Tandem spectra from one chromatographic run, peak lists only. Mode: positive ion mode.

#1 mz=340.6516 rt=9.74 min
155.1667:9999, 171.0107:732, 191.0204:587, 200.2425:1157, 238.9773:839, 254.0544:553, 255.0060:830, 257.0664:579, 269.0703:2358, 271.0632:549, 276.1078:978, 281.0807:596, 292.9772:553, 296.0444:846, 297.1123:644, 303.2261:637, 311.2035:1048, 321.3286:1008, 322.0559:652, 322.2756:1537, 323.1338:1824, 330.0889:1047

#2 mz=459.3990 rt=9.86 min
233.2177:757, 243.0491:425, 255.1389:503, 261.1864:9999, 262.2014:1736, 275.1298:1671, 276.1230:396, 305.1168:428, 314.9799:336, 329.1667:552, 338.2244:480, 359.0310:497, 401.2303:399, 422.2946:796, 423.2300:1169, 424.3088:520, 425.2019:580, 435.5112:392, 440.3344:2956, 440.8088:457, 441.1842:3471, 442.2366:2514

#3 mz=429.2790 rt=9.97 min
161.0638:611, 163.1339:216, 175.0558:635, 176.1022:3552, 177.0728:668, 216.1406:243, 232.1613:205, 247.1646:9999, 248.1578:1697, 297.2689:258, 340.1859:578, 358.2253:325, 383.2955:959, 384.2765:234, 409.3644:1066, 410.2462:515, 411.2256:770, 412.3391:598

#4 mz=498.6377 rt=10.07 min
236.1747:1141, 237.1606:220, 479.3532:233, 480.3624:9999, 481.3000:3696, 482.3347:616

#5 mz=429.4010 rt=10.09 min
161.0616:929, 176.0765:2262, 177.1039:376, 228.1036:323, 246.1779:382, 247.1348:6093, 248.1337:918, 284.2316:300, 312.1714:314, 340.1360:599, 341.1511:300, 362.0484:365, 366.1732:298, 383.2347:952, 393.3776:346, 394.3642:324, 409.3163:1583, 410.2828:9999, 411.3137:3645, 412.3010:7460, 412.7722:389, 413.2303:516

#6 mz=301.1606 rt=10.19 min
158.1779:396, 171.0177:1339, 172.0527:746, 189.1470:341, 217.2173:426, 239.1480:754, 239.9905:543, 245.0363:9999, 245.9730:1244, 246.1976:506, 256.9185:483, 271.3345:395, 277.7717:234, 281.2088:204, 282.2846:6410, 283.2582:887, 299.0219:206

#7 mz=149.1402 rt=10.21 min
105.0226:1187, 107.1786:9999, 121.3036:1525

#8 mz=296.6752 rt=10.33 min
111.1515:8637, 139.0595:1205, 149.1784:696, 152.9940:685, 168.1465:655, 180.0218:2131, 184.0844:1665, 195.0840:652, 199.0843:1420, 209.1390:705, 210.1157:1964, 223.8346:1009, 230.9579:344, 240.3026:748, 241.0844:1367, 254.2012:1389, 277.1365:9999, 278.2089:1001, 282.3019:438, 283.0535:1672, 291.9594:1959

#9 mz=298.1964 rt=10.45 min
111.0862:8085, 183.1165:383, 213.1466:1936, 223.0530:1527, 226.2725:1597, 263.1781:2668, 279.2460:9999, 281.0525:1254, 282.3016:1543, 296.1473:3349, 296.3694:5893

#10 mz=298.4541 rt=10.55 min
111.1156:844, 151.0844:1268, 165.1466:1433, 168.9864:1049, 185.8967:734, 186.1221:1047, 201.0528:522, 210.9600:1601, 223.1784:814, 237.1166:500, 243.2395:345, 261.0839:246, 261.2777:280, 268.0217:727, 268.2530:292, 268.7408:767, 269.8656:1300, 279.2354:9999, 280.0472:1664, 280.2021:1174, 280.7123:1562, 283.8607:243

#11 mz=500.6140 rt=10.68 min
236.1799:811, 481.3212:230, 482.3661:9999, 483.3600:3008, 484.3764:534, 485.2860:1196

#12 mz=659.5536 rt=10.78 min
214.1171:1040, 215.0703:475, 232.1419:2138, 283.1029:822, 303.3085:3032, 304.2615:856, 359.2751:1888, 377.3431:1282, 400.3335:834, 428.3069:2215, 429.2726:540, 451.1932:471, 495.3640:975, 511.3085:478, 513.3333:1961, 514.3358:569, 615.3951:527, 624.3445:1359, 641.3921:3696, 642.3224:9999, 643.2986:3425, 644.3258:581

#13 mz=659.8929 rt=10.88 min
214.1422:1407, 232.1108:5258, 301.0445:720, 303.2422:3650, 304.2571:801, 341.2179:718, 359.2723:2284, 377.1675:1789, 400.3027:1037, 412.3026:652, 428.3214:2505, 429.2405:820, 430.3342:1937, 513.3317:1827, 515.1547:621, 530.3040:655, 624.2697:1334, 626.3094:635, 641.3221:4575, 642.3135:9999, 643.3207:3872, 644.3234:3164

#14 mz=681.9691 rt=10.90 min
351.0905:994, 405.1163:1268, 407.1971:1063, 424.3777:834, 491.3227:702, 534.3245:844, 535.3324:3742, 536.2822:1938, 537.3926:2395, 553.2986:3947, 554.3236:2057, 555.3705:5107, 556.2402:1149, 636.3603:7109, 637.3655:3247, 638.2940:6327, 639.3264:1709, 653.3006:840, 664.2995:9999, 665.2853:2976, 666.3463:5571, 667.2789:1351

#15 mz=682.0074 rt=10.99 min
238.1043:1010, 349.0853:669, 405.1479:890, 407.2344:737, 424.3641:1148, 535.3197:3886, 536.2935:2214, 537.3536:1920, 553.3635:5488, 554.3249:2394, 555.3079:3969, 594.2925:698, 636.3622:7602, 637.3589:2541, 638.3519:4670, 639.3756:1027, 662.3810:951, 663.3314:867, 664.3183:9999, 665.3036:4499, 666.3217:3484, 667.3589:837

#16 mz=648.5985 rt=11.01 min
218.1344:464, 250.1019:671, 322.1675:1791, 323.1964:519, 336.1663:3269, 337.1696:951, 354.1503:665, 363.1382:518, 435.2307:5893, 436.2051:1714, 449.2235:1282, 453.1938:770, 463.1947:9999, 464.1891:2832, 479.2036:463, 535.2347:9979, 536.2639:3195, 537.2152:676, 549.2462:4006, 550.2732:1237, 576.2520:507, 620.2940:734

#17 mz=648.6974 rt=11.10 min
308.1170:759, 322.1479:1487, 336.1219:3227, 337.1768:1118, 350.1504:581, 354.2013:479, 363.1361:602, 384.3034:607, 435.2051:4416, 436.2381:968, 449.2891:611, 463.2171:7680, 464.1928:2406, 521.2318:1288, 522.2927:574, 535.2578:9999, 536.2395:3120, 537.2365:600, 549.2200:2856, 550.2181:843, 563.2218:1111, 564.2811:568

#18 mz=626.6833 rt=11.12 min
186.0750:2452, 196.1277:9999, 197.1317:1972, 210.1601:9140, 214.1187:8886, 215.1530:1689, 385.0715:1975, 413.1927:5229, 427.1588:1644, 436.4158:2763, 454.3280:2092, 499.2428:2369, 513.2361:5205, 514.2584:2186, 598.1849:5502, 599.4027:1606, 606.5011:1428, 607.2791:1485, 608.2997:2971, 608.5651:1625, 609.1032:1463, 609.3573:1816

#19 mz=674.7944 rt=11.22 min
247.1053:9691, 298.1093:2719, 303.2994:5917, 304.2780:1202, 359.2223:2278, 377.3041:3625, 400.2486:1505, 410.3603:952, 428.3233:3901, 429.2922:1000, 495.2634:1279, 496.3477:1351, 513.2896:5219, 514.3464:1731, 515.2616:1608, 520.2941:2827, 628.3099:2024, 630.3177:1792, 639.3403:1588, 656.3113:9999, 657.3456:4970, 658.3625:2440

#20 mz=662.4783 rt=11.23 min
218.1101:896, 236.0874:294, 336.1503:6030, 337.1851:1135, 354.2060:894, 449.2701:3235, 450.2327:705, 463.2170:342, 467.2673:307, 477.2256:602, 543.3498:698, 544.4939:241, 549.2634:9999, 550.2371:3437, 551.2590:508

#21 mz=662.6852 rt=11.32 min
218.1121:333, 336.1319:5585, 337.1882:1618, 354.1128:629, 355.2060:204, 449.2266:2213, 450.2350:1006, 549.2314:9999, 550.2689:2544, 551.2902:529

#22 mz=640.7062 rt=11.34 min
186.0399:615, 196.1198:9999, 197.1320:1354, 214.1275:4777, 215.0665:259, 268.1164:202, 314.2128:319, 399.1350:641, 427.2480:3759, 428.2311:965, 445.1422:701, 527.2521:4218, 528.2780:969, 540.8655:218, 612.2509:1719, 622.0246:210

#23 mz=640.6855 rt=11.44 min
186.0604:594, 196.1267:9999, 197.1451:1188, 214.1048:4538, 215.1088:574, 314.1154:427, 398.9558:267, 427.2057:2181, 428.1944:1127, 429.2382:209, 445.1007:493, 527.2366:3547, 528.1970:785, 612.2744:1744, 613.0750:235, 613.3293:502, 614.1830:272, 622.1979:248

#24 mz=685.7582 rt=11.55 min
196.1667:1114, 427.2581:204, 527.2326:324, 612.2689:300, 640.2945:9999, 640.9362:302, 641.2971:3679, 642.2674:701, 666.6602:234

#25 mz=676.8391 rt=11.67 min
218.1653:607, 232.0943:345, 236.0333:263, 336.1640:5431, 337.1983:1290, 338.1320:238, 350.1887:2695, 351.1797:1295, 352.2081:277, 354.1794:665, 355.1122:237, 368.2615:401, 449.2603:1303, 450.2230:441, 463.2506:2900, 464.2537:1112, 477.2104:416, 549.2878:5758, 550.2539:1998, 563.2519:9999, 564.2371:3845, 565.3051:687

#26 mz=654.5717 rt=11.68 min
186.1300:531, 196.1266:9999, 197.1621:1151, 200.1449:610, 210.1694:9960, 211.1462:801, 214.1134:6786, 215.1232:746, 228.1341:3320, 314.1691:495, 427.2132:1827, 440.9284:423, 441.2667:3557, 442.2425:767, 445.1540:460, 527.2358:2289, 528.2562:542, 541.2640:4209, 542.2544:1672, 626.2460:3330, 627.3759:1102, 636.2721:521

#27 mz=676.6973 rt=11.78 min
218.0254:482, 232.0924:306, 236.1085:276, 250.0606:318, 336.1598:4831, 337.1415:1279, 338.1605:392, 350.1704:3156, 351.1746:1084, 354.1934:1127, 355.1874:451, 368.1337:397, 449.2086:1001, 450.2144:429, 463.2392:1717, 464.2263:536, 549.2290:5014, 550.2527:2124, 551.2759:538, 563.2646:9999, 564.2874:3379, 565.2500:869

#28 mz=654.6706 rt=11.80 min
196.1249:8007, 197.1877:911, 199.8964:453, 200.1634:684, 210.1360:9999, 211.1085:1056, 214.1167:4267, 228.0998:2756, 229.1882:529, 314.2468:504, 315.1461:503, 427.2455:1827, 441.2268:3242, 442.2584:733, 445.0829:590, 446.1359:440, 458.3323:748, 527.2134:2049, 541.2662:3696, 542.2411:715, 626.3306:2326, 627.2338:513

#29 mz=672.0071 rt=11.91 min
653.7998:225, 654.3147:9999, 655.2913:3823, 656.3217:536

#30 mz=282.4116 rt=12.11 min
109.1342:612, 111.1359:698, 114.1169:437, 121.1556:679, 123.1639:703, 125.1395:583, 135.1487:1134, 137.1783:735, 149.1654:1988, 151.1569:995, 153.1365:381, 163.1478:1443, 165.1230:426, 177.1484:1153, 191.1923:1064, 198.2026:583, 205.1721:391, 212.1773:467, 247.2416:9999, 248.2451:1981, 265.2160:7123, 266.2056:1372

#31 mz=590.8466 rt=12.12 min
240.1569:229, 241.0743:232, 276.1771:275, 277.0980:236, 282.3006:380, 294.2631:343, 295.2911:401, 296.3150:515, 312.1619:573, 313.3002:206, 338.2352:506, 350.3333:311, 351.3773:289, 478.4700:806, 479.4426:9999, 480.4050:2612, 481.4360:579, 492.3293:244, 572.4019:435, 572.6543:210, 573.4182:417, 574.3500:438

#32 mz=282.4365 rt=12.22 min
111.1487:567, 121.0702:617, 123.1065:401, 125.1229:500, 135.1637:1805, 139.0853:560, 142.1731:420, 151.1751:773, 156.1796:447, 163.1486:1113, 165.2076:369, 167.0785:462, 170.1465:355, 177.1512:1085, 181.1833:532, 191.1579:587, 198.2195:581, 226.2482:443, 247.2175:9999, 248.2300:867, 265.2379:7978, 266.2057:339

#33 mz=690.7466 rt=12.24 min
218.0993:310, 232.1235:679, 336.1616:2443, 337.1812:708, 350.1912:6543, 351.1674:1839, 352.2567:334, 354.2012:629, 368.2548:565, 463.2824:2163, 464.3021:582, 477.3130:1271, 481.2987:310, 524.2814:4572, 524.7964:2871, 525.2876:3218, 525.7682:1208, 563.2808:9999, 564.2653:3254, 577.2792:5970, 578.2301:1795, 579.1503:293

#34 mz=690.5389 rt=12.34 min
232.0860:1015, 336.1364:3364, 337.1420:908, 350.1750:6933, 351.1485:1633, 354.1231:523, 368.1961:1351, 369.1617:530, 463.2447:3521, 464.3086:628, 477.2273:1476, 478.2820:665, 524.1329:877, 524.3359:467, 524.8242:824, 525.3072:632, 563.2658:9999, 564.2653:3670, 565.2818:611, 577.2400:4902, 578.2604:2505, 579.2453:395

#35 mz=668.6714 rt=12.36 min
196.1099:2484, 197.1281:495, 200.0781:875, 210.1602:9999, 211.1762:1969, 214.0740:2478, 228.1244:5043, 229.1183:435, 314.1607:283, 337.1417:1061, 339.2839:300, 441.2492:1811, 442.3151:581, 455.2316:1083, 459.2265:514, 541.2416:3447, 542.3020:1356, 543.2726:253, 555.2383:1203, 556.2463:618, 640.2252:1162, 641.2805:486

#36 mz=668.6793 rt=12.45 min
196.1260:3169, 200.1978:690, 210.1318:9999, 211.1594:1465, 214.1129:1837, 215.1312:397, 228.1649:3711, 229.1147:262, 328.1636:300, 337.1912:304, 441.2531:2018, 442.2892:491, 455.3136:784, 459.0153:345, 473.1884:270, 541.2672:2885, 542.2827:938, 555.2435:763, 556.1485:309, 640.3114:1068, 641.3142:392, 650.4395:248

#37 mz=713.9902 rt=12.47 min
210.1262:1389, 211.1427:231, 228.1916:394, 640.3279:219, 668.3572:9999, 669.3234:3542, 670.2649:688

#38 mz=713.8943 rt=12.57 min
210.1208:1417, 211.1402:268, 228.1106:366, 441.2307:327, 541.1907:266, 667.6569:304, 668.3389:9999, 669.3015:3664, 670.3152:684

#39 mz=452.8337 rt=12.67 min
172.1832:399, 184.2324:328, 310.3230:1038, 312.3749:9999, 313.3430:2035, 314.3514:371, 391.3112:457

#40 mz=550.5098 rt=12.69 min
161.1511:1439, 162.1538:217, 179.0680:496, 336.3978:1164, 337.3848:420, 354.3787:9999, 355.3674:2510, 356.3885:272, 532.4010:768

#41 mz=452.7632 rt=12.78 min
172.2213:748, 184.2151:721, 215.0804:474, 265.1602:426, 267.1525:1055, 272.2678:462, 283.1584:1079, 284.2385:987, 285.1681:2693, 286.1078:422, 307.1903:493, 312.3566:9999, 313.3568:1929, 326.1420:2063, 327.1220:926, 391.2506:2712, 392.3009:551, 409.2837:1440, 417.2468:651, 423.2872:564, 435.2798:2043, 436.4081:835

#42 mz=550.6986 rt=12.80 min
161.1096:1467, 179.1143:747, 296.2558:399, 336.3765:763, 354.3554:9999, 355.3830:2285, 356.3470:299, 420.2671:226, 511.0243:207, 531.5062:228, 532.4229:884, 533.4443:696, 534.4260:230

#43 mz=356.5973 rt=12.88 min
296.3322:4716, 297.3183:1296, 338.3334:9999, 339.3177:2741, 340.3640:237

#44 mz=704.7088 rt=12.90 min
232.0963:869, 233.1431:294, 250.1360:329, 350.2064:6039, 351.1953:1711, 352.2005:336, 364.1753:231, 368.1985:908, 369.2238:299, 477.2578:2519, 478.2852:623, 577.2733:9999, 578.2734:4091, 579.3007:868

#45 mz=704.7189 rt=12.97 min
232.1494:804, 250.0589:503, 336.1001:230, 350.1869:6445, 351.1678:2114, 352.2592:472, 364.1541:505, 365.2099:227, 368.1769:1209, 477.2757:2678, 478.2574:682, 479.3286:208, 577.2757:9999, 578.2681:4225, 579.2645:921, 591.1954:484, 592.2947:289

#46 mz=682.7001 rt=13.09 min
200.1515:418, 210.1528:9999, 211.1394:1186, 212.1592:387, 228.1195:2170, 229.1489:580, 328.1314:376, 427.2646:218, 455.2332:1742, 456.3245:484, 473.1411:386, 554.7402:212, 555.2631:2376, 556.1954:519, 654.3749:1106, 655.3021:480, 662.4676:304, 664.4900:250

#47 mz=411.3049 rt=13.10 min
171.0840:413, 173.0577:548, 175.1330:748, 185.0587:417, 191.0589:1855, 215.0987:504, 227.0509:444, 267.1065:567, 269.1926:729, 283.1582:846, 284.1426:585, 285.1505:629, 309.2007:687, 310.3586:665, 314.2805:456, 323.2958:453, 327.2417:442, 352.3896:799, 391.2618:522, 392.2893:976, 393.2999:9999, 394.3138:3874

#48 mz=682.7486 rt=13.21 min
210.1176:9999, 211.2110:1106, 228.1756:1836, 367.1201:729, 415.0890:841, 429.0427:805, 455.2094:1586, 534.3973:611, 555.3317:2529, 556.2281:1191, 617.0465:724, 634.4056:673, 635.3722:975, 637.1188:865, 654.3547:1130, 661.8129:1272, 662.4045:2058, 663.4431:1167, 664.4491:1691, 666.6374:3164, 677.4894:613, 680.3998:804

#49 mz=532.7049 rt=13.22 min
218.1646:332, 236.2461:402, 296.3517:2070, 297.2955:440, 314.3427:638, 315.2758:254, 496.4611:309, 502.3843:732, 514.4869:9999, 515.4512:4047, 516.4559:865

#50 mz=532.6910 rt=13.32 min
296.3469:1814, 297.3065:346, 324.3386:297, 513.4956:271, 514.4869:9999, 515.4521:3811, 516.4565:874

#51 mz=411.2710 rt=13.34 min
239.1720:2008, 241.1419:1788, 243.1428:1686, 245.1504:3342, 251.1409:2380, 253.1756:2309, 267.1704:5366, 269.2090:3567, 283.1389:2063, 285.1481:6010, 287.2222:7450, 291.2105:1855, 315.2307:3506, 323.2366:2910, 325.2191:2024, 329.2724:2264, 341.2328:5092, 368.2127:1597, 375.2526:2281, 387.3496:1929, 393.3073:9999, 394.3203:6230

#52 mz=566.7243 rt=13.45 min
341.3215:7509, 342.2675:1769, 359.3119:259, 385.6650:580, 386.2593:504, 387.2452:9999, 387.7353:5371, 388.2228:6401, 388.7445:2090, 389.2700:841, 415.1399:553, 417.1939:346, 491.2142:225, 507.2206:1326, 508.2734:213, 509.2312:360, 510.2076:312

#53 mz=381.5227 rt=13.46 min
218.1781:9999, 323.3034:5663, 340.2711:1452, 341.1786:2771, 360.3941:3086, 362.1161:6860, 363.2709:7748

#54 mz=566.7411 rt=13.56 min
341.2963:6650, 342.3087:1846, 343.2637:253, 359.1871:410, 385.7289:481, 386.2373:318, 387.2354:9999, 387.7368:4379, 388.2303:4235, 388.7149:1256, 389.1960:727, 415.2297:372, 416.1989:382, 417.2086:295, 507.2183:961, 509.2706:485, 550.4308:369, 551.3772:1017

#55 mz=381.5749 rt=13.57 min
165.2092:913, 170.9590:830, 186.2095:958, 211.1345:713, 267.1464:778, 280.1031:1402, 280.3043:1787, 284.1494:1119, 288.0851:715, 307.2093:909, 319.2094:729, 324.2921:1922, 339.1200:2676, 339.7408:753, 340.1374:1163, 352.3151:1755, 352.8373:1014, 356.7406:745, 360.1882:1442, 362.3665:9999, 363.3615:3471, 364.3335:7226

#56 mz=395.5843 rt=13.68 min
201.1317:484, 227.1703:699, 241.1678:1249, 251.1847:2641, 253.1841:881, 255.1356:486, 265.1779:534, 268.1754:578, 269.2083:3894, 270.2207:654, 271.1761:1117, 283.2104:852, 293.2102:3325, 294.2002:732, 307.2354:1670, 311.2017:9999, 312.2108:2088, 325.2265:1875, 335.2665:1188, 337.2633:671, 377.2877:8651, 378.2979:2519

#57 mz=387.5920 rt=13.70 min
163.1156:2461, 172.1254:2910, 203.2092:2966, 229.0219:3613, 239.1794:3562, 243.0551:3942, 254.0549:2715, 267.1157:4536, 296.2263:6274, 297.2647:2372, 298.1780:4724, 315.2719:3769, 341.0582:2490, 343.2412:2235, 344.7424:2800, 352.3972:4521, 365.8968:2335, 368.4010:9096, 369.2129:9999, 370.3029:2342, 376.8655:2966, 384.6749:6132

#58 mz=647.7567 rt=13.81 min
235.0019:731, 273.0642:303, 291.0756:1394, 329.2086:1368, 330.2150:370, 347.1589:1526, 348.0593:218, 385.2015:3037, 386.2209:1276, 403.2444:658, 423.1954:238, 441.2644:9999, 442.2606:3354, 443.3092:338, 479.2680:386, 480.2270:256, 535.2271:794, 536.2556:297, 591.3339:4296, 592.3407:1638, 593.2322:427, 631.3768:433

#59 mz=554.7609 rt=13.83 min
270.2669:6796, 271.3128:1528, 272.1850:1344, 283.3094:5864, 284.2412:1774, 298.2740:5844, 299.1080:1138, 311.2862:9999, 312.2900:2800, 327.1545:1337, 338.2809:1063, 371.2189:2361, 491.2581:1189, 507.2029:1276, 524.9941:909, 535.3907:2076, 536.4727:2854, 537.3760:7572, 538.4118:3657, 538.9807:1061, 543.2091:1070, 545.4807:1296

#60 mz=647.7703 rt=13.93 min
235.0161:998, 273.0615:362, 291.0914:1382, 329.0971:648, 330.2858:398, 335.0905:275, 336.1096:345, 347.1760:1258, 348.1392:360, 369.1233:500, 385.1805:2822, 386.1553:701, 403.2335:395, 423.1551:348, 441.2444:9999, 442.2885:3000, 443.2221:386, 535.1503:350, 591.3135:4917, 592.2934:1181, 629.2097:731, 630.3801:425

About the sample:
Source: Fungi
Acquired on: amaZon X
Preparation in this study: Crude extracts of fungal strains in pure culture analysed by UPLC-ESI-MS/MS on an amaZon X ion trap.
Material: crude extract of pure fungal culture
Setting: root endosphere isolate
Method: UPLC-ESI-MS/MS, amaZon X
Title: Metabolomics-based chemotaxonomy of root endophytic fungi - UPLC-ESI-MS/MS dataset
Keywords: Endophytes, Fungi
Accession: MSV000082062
